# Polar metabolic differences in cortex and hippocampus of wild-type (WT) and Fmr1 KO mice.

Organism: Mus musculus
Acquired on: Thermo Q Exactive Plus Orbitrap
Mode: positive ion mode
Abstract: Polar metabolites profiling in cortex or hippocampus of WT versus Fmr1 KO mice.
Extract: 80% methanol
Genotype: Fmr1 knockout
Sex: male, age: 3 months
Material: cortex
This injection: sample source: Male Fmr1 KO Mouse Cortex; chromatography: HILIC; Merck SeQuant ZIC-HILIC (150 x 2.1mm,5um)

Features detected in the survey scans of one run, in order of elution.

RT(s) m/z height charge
218 154.061 8.9e4 -
218 158.082 8.0e4 -
218 106.087 7.8e4 -
218 212.087 7.0e4 -
218 212.164 4.8e4 -
218 657.233 4.7e4 -
218 343.295 4.4e4 -
218 300.155 4.1e4 -
220 130.050 1.9e5 -
220 191.085 1.7e5 -
220 232.142 8.0e4 -
220 338.341 7.7e4 -
220 274.092 7.0e4 -
220 156.138 6.9e4 -
220 141.091 6.5e4 -
220 118.082 5.8e4 -
220 88.113 5.4e4 -
220 166.123 5.0e4 -
220 152.107 5.0e4 -
220 188.092 3.5e4 -
220 251.070 3.2e4 -
221 220.133 6.7e4 -
221 278.247 5.4e4 -
221 156.050 4.4e4 -
221 142.159 3.3e4 -
223 81.034 5.1e4 -
223 124.039 4.8e4 -
224 378.148 8.5e4 -
224 82.066 3.9e4 -
225 428.275 9.8e4 -
225 232.166 8.7e4 -
225 411.094 5.1e4 -
225 157.076 4.1e4 -
225 210.028 3.8e4 -
225 182.009 3.7e4 -
225 218.085 2.9e4 -
225 391.284 2.7e4 -
227 113.035 3.1e5 -
227 240.102 1.7e5 -
227 121.040 1.4e5 -
227 228.123 8.0e4 -
227 273.045 8.0e4 -
227 159.149 6.1e4 -
227 253.215 6.1e4 -
227 120.089 5.7e4 -
227 285.200 5.2e4 -
227 168.138 5.1e4 -
228 142.086 3.3e5 -
228 151.061 2.4e5 -
228 312.130 1.3e5 -
228 212.084 8.2e4 -
228 188.129 7.9e4 -
228 196.133 5.8e4 -
228 198.055 5.6e4 -
228 180.067 5.5e4 -
228 314.268 5.3e4 -
228 138.091 3.9e4 -
228 164.107 2.9e4 -
230 377.145 3.6e5 -
230 173.081 8.3e4 -
230 300.779 7.8e4 -
230 222.112 6.6e4 -
230 99.044 5.6e4 -
230 137.071 4.1e4 -
230 171.185 4.0e4 -
231 444.404 2.2e5 -
231 230.248 7.2e4 -
231 186.185 4.8e4 -
233 110.060 1.1e5 -
233 399.127 1.1e5 -
233 256.263 9.3e4 -
233 180.088 8.3e4 -
233 274.165 5.6e4 -
233 210.112 5.3e4 -
233 297.242 5.1e4 -
234 74.072 5.4e5 -
234 92.037 5.2e5 -
234 73.077 5.1e5 -
234 183.186 4.9e5 -
234 243.185 4.0e5 -
234 97.076 3.8e5 -
234 90.092 3.6e5 -
234 115.087 3.4e5 -
234 127.123 3.2e5 -
234 87.092 2.8e5 -
234 85.076 2.7e5 -
234 169.133 2.4e5 -
234 94.065 2.4e5 -
234 99.092 2.4e5 -
234 112.087 2.1e5 -
234 156.042 2.1e5 -
234 101.108 2.1e5 -
234 268.153 2.1e5 -
234 143.118 1.9e5 -
234 182.190 1.8e5 -
234 144.102 1.7e5 -
234 128.143 1.5e5 -
234 122.097 1.4e5 -
234 167.082 1.4e5 -
234 89.071 1.2e5 -
